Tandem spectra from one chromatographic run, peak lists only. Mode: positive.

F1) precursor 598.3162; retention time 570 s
- 180.0690:50
- 301.2225:50
- 359.1657:50
- 362.9314:50
- 528.2856:56
- 584.5775:50
- 588.9105:53
- 591.5741:53
- 595.3771:66
- 596.4084:100

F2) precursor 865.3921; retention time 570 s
- 247.2048:52
- 250.8850:61
- 252.8840:53
- 313.2828:51
- 339.2778:56
- 424.8891:52
- 430.9108:59
- 505.2410:54
- 583.2447:100
- 584.2539:53

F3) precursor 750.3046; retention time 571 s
- 495.2869:6
- 693.3523:8
- 709.3795:100
- 710.3815:45
- 711.3771:43
- 712.3789:17
- 713.3859:6
- 746.5563:4
- 747.5250:6
- 748.5279:6

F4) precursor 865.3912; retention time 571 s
- 200.9585:35
- 216.1366:35
- 236.9179:38
- 243.9275:42
- 301.2188:40
- 430.9105:35
- 446.2572:35
- 583.2515:100
- 610.2664:43
- 697.8917:38

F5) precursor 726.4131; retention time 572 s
- 158.9696:35
- 237.1416:34
- 265.1738:32
- 270.9792:30
- 308.9796:31
- 468.3609:29
- 526.7770:29
- 550.4797:87
- 551.4818:100
- 649.5317:31

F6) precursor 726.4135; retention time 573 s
- 252.8729:11
- 313.2805:12
- 353.1986:11
- 395.2699:11
- 458.3092:11
- 474.2751:12
- 550.4805:100
- 551.4890:26
- 552.4857:20
- 685.4321:13

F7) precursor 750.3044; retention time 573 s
- 226.9531:6
- 693.3508:8
- 694.3473:7
- 695.3460:5
- 709.3792:100
- 710.3831:54
- 711.3829:57
- 712.3821:25
- 747.5232:10
- 748.4968:12

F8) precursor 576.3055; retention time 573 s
- 238.9100:94
- 251.1561:59
- 371.1617:53
- 553.1069:58
- 565.3936:66
- 565.8755:69
- 573.4035:71
- 573.8290:54
- 573.9116:100
- 574.3982:72

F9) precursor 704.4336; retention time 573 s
- 158.9625:17
- 226.9511:39
- 252.2667:31
- 270.2805:30
- 430.9132:25
- 510.4872:61
- 511.4868:27
- 528.4979:100
- 529.5032:29
- 530.5056:21

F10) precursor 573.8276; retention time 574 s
- 106.9484:91
- 200.9503:88
- 263.1217:77
- 298.1761:88
- 332.8944:89
- 378.2564:100
- 423.3443:95
- 463.2552:86
- 570.3574:89
- 571.3890:79

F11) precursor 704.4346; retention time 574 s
- 226.9523:15
- 240.2697:11
- 252.2677:27
- 270.2776:24
- 430.9168:10
- 498.9057:13
- 510.4856:62
- 511.4868:14
- 528.4976:100
- 529.4992:47

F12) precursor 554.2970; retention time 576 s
- 144.0775:64
- 209.1119:59
- 250.1817:64
- 320.8601:65
- 356.9129:58
- 543.3690:100
- 551.3464:100
- 551.9005:66
- 552.3998:58
- 552.5667:61

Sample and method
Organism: Cyanobacteria
Acquired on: maXis
Preparation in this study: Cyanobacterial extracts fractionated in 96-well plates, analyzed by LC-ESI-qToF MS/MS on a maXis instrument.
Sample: method: LC-ESI-qToF MS/MS, maXis
Dataset: Cyanobacteria
